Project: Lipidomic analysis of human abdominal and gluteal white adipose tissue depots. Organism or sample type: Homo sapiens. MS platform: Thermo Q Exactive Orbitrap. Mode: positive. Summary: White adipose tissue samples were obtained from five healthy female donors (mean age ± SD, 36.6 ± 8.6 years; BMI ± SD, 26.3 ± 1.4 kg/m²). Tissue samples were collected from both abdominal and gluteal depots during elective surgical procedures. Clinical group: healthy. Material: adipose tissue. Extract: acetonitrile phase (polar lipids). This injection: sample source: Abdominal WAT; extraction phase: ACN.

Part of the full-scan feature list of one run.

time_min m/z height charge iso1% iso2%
32.83 629.5999 4.1e4 - - -
32.83 453.8620 3.5e4 - - -
32.87 442.8282 2.0e5 - - -
32.87 510.8161 1.7e5 - - -
32.87 578.8036 1.5e5 - - -
32.87 482.8654 1.2e5 - - -
32.87 550.8528 1.1e5 - - -
32.87 618.8403 8.9e4 - - -
32.87 696.8474 5.4e4 - - -
32.87 664.8231 5.1e4 - - -
32.87 620.5951 5.0e4 - - -
32.87 652.7479 5.0e4 - - -
32.87 655.8165 4.2e4 - - -
32.87 255.0638 4.0e4 - - -
32.87 682.4323 4.0e4 - - -
32.87 458.8022 4.0e4 - - -
32.87 691.0373 3.2e4 - - -
32.87 312.2260 2.5e4 - - -
32.91 306.8526 3.6e5 - - -
32.91 374.8403 2.2e5 - - -
32.91 346.8895 1.8e5 1 17 15
32.91 414.8775 1.6e5 - - -
32.91 492.8858 1.3e5 - - -
32.91 560.8732 1.1e5 - - -
32.91 634.8181 8.9e4 - - -
32.91 448.7848 6.8e4 - - -
32.91 702.8049 6.3e4 - - -
32.91 516.7728 5.9e4 - - -
32.91 556.8094 5.8e4 - - -
32.91 770.7935 5.4e4 - - -
32.91 624.7965 5.2e4 - - -
32.91 692.7839 4.5e4 - - -
32.91 584.7606 4.5e4 - - -
32.91 673.6274 3.8e4 - - -
32.91 390.8142 3.7e4 - - -
32.91 708.7612 3.7e4 - - -
32.91 691.2380 3.5e4 - - -
32.91 647.2114 3.4e4 - - -
32.91 656.0166 3.1e4 - - -
32.91 735.0639 2.7e4 - - -
32.91 522.9013 2.6e4 - - -
32.91 665.0229 2.5e4 - - -
32.91 691.4382 2.4e4 - - -
32.91 295.1535 2.3e4 - - -
32.96 284.8707 2.8e5 - - -
32.96 566.8302 1.1e5 - - -
32.96 426.8027 9.0e4 - - -
32.96 420.8346 8.0e4 - - -
32.96 488.8219 6.7e4 - - -
32.96 601.0506 5.8e4 - - -
32.96 640.7744 5.3e4 - - -
32.96 608.2210 5.1e4 - - -
32.96 615.5586 4.8e4 3 64 -
32.96 600.8835 4.6e4 - - -
32.96 578.8708 4.3e4 - - -
32.96 593.5457 3.4e4 - - -
32.96 680.8108 3.3e4 - - -
32.96 593.3793 3.2e4 - - -
32.96 308.8484 3.2e4 - - -
32.96 317.8865 2.9e4 - - -
32.96 391.8306 2.5e4 - - -
33.01 278.9017 1.6e5 - - -
33.01 498.8424 1.4e5 - - -
33.01 436.8112 1.3e5 - - -
33.01 404.8205 1.2e5 - - -
33.01 352.8460 1.1e5 - - -
33.01 382.8384 1.0e5 - - -
33.01 330.8637 6.2e4 - - -
33.01 538.8791 6.1e4 - - -
33.01 572.7867 6.1e4 - - -
33.01 612.8234 5.2e4 - - -
33.01 270.9718 5.2e4 - - -
33.01 322.8266 4.5e4 - - -
33.01 510.7557 4.2e4 - - -
33.01 586.2081 4.1e4 - - -
33.01 690.8338 3.7e4 - - -
33.01 726.4590 3.7e4 - - -
33.01 578.7435 3.6e4 - - -
33.01 606.8671 3.5e4 - - -
33.01 524.7727 3.3e4 - - -
33.01 460.8703 3.1e4 - - -
33.01 622.7291 3.0e4 2 115 -
33.01 528.8573 2.9e4 - - -
33.01 502.7903 2.8e4 - - -
33.01 454.9134 2.6e4 - - -
33.01 386.9263 2.5e4 - - -
33.05 504.7992 9.3e4 - - -
33.05 470.8921 7.7e4 - - -
33.05 544.8363 6.3e4 - - -
33.05 482.8056 5.1e4 - - -
33.05 644.9096 4.5e4 - - -
33.05 622.8964 4.1e4 3 85 -
33.05 630.2340 4.0e4 - - -
33.05 637.9063 3.6e4 - - -
33.05 708.6474 3.3e4 - - -
33.05 300.8447 3.1e4 - - -
33.05 717.4532 3.0e4 - - -
33.05 615.3919 3.0e4 3 149 -
33.05 404.8079 2.9e4 - - -
33.05 571.5325 2.8e4 - - -
33.05 446.8286 2.8e4 - - -
33.05 696.7887 2.8e4 - - -
33.05 514.8166 2.8e4 - - -
33.05 584.6990 2.4e4 - - -
33.05 608.0540 2.4e4 - - -
33.10 402.9037 1.1e5 - - -
33.10 420.7846 7.9e4 - - -
33.10 414.8177 4.6e4 - - -
33.10 540.7350 3.8e4 - - -
33.10 708.8483 2.8e4 - - -
33.10 562.7165 2.8e4 - - -
33.10 696.4404 2.8e4 - - -
33.10 442.7657 2.6e4 - - -
33.10 652.5816 2.5e4 - - -
33.10 702.7446 2.2e4 - - -
33.10 256.2644 2.1e4 - - -
33.14 476.8485 8.4e4 - - -
33.14 408.8610 8.2e4 - - -
33.14 398.8029 5.9e4 - - -
33.14 699.8422 3.7e4 - - -
33.14 634.7576 3.6e4 - - -
33.14 674.7922 2.9e4 - - -
33.14 770.4855 2.7e4 - - -
33.14 488.7734 2.4e4 - - -
33.14 303.9029 2.3e4 - - -
33.14 340.8732 2.2e4 - - -
33.14 296.8748 1.8e4 - - -
33.19 300.0250 4.7e4 - - -
33.19 566.7702 4.7e4 - - -
33.19 637.5722 4.7e4 - - -
33.19 645.0769 3.9e4 - - -
33.19 417.8481 3.0e4 - - -
33.19 420.9015 2.7e4 - - -
33.19 384.7972 2.6e4 - - -
33.19 518.7523 2.5e4 - - -
33.19 572.7262 2.3e4 - - -
33.23 400.9299 4.3e4 - - -
33.23 341.8623 2.9e4 - - -
33.23 522.8398 2.9e4 - - -
33.23 360.8935 2.7e4 - - -
33.23 612.7604 2.5e4 - - -
33.23 496.7711 2.2e4 - - -
33.23 257.9780 2.0e4 - - -
33.28 326.9860 5.2e4 - - -
33.28 381.8994 4.1e4 - - -
33.28 376.8213 3.4e4 - - -
33.28 600.8506 3.1e4 - - -
33.28 329.2330 2.2e4 - - -
33.32 334.9158 1.2e5 1 18 -
33.32 313.9114 4.5e4 - - -
33.32 284.9389 4.0e4 - - -
33.32 652.2469 3.3e4 - - -
33.32 696.7276 2.6e4 - - -
33.32 436.8802 2.5e4 - - -
33.32 458.8609 2.4e4 - - -
33.32 264.9675 2.1e4 - - -
33.37 307.9549 4.7e4 - - -
33.37 358.8830 3.5e4 - - -
33.37 376.8722 3.2e4 - - -
33.37 628.7408 2.9e4 - - -
33.37 280.9940 2.8e4 - - -
33.37 530.8885 2.7e4 - - -
33.37 668.7764 2.5e4 - - -
33.37 463.8907 2.2e4 - - -
33.37 518.4334 2.1e4 - - -
33.37 594.8337 2.0e4 - - -
33.42 464.8748 7.1e4 - - -
33.42 532.8624 4.6e4 - - -
33.42 266.9282 4.1e4 - - -
33.42 700.0433 3.4e4 - - -
33.42 315.9088 3.2e4 - - -
33.42 527.8346 2.7e4 - - -
33.42 316.9295 2.5e4 - - -
33.42 437.9136 2.4e4 - - -
33.46 456.9443 3.5e4 - - -
33.46 357.9559 3.3e4 - - -
33.46 373.9692 2.3e4 - - -
33.46 278.8536 2.1e4 - - -
33.46 336.9128 1.9e4 - - -
33.46 447.7846 1.8e4 - - -
33.51 403.8331 5.3e4 - - -
33.51 367.9648 3.9e4 - - -
33.51 486.8088 3.4e4 - - -
33.51 436.9297 2.4e4 - - -
33.51 866.7820 2.1e4 - - -
33.51 484.8953 1.9e4 - - -
33.55 348.9332 3.7e4 - - -
33.55 542.8243 2.5e4 - - -
33.55 414.8971 2.4e4 - - -
33.55 482.4069 2.1e4 - - -
33.55 294.2153 1.9e4 - - -
33.60 637.7388 4.1e4 - - -
33.60 630.4018 3.9e4 - - -
33.60 546.8664 2.9e4 - - -
33.60 616.7679 2.6e4 - - -
33.60 379.9375 2.3e4 - - -
33.60 334.2233 2.2e4 - - -
33.60 600.7885 2.2e4 - - -
33.60 391.9202 2.2e4 - - -
33.60 332.2072 2.2e4 - - -
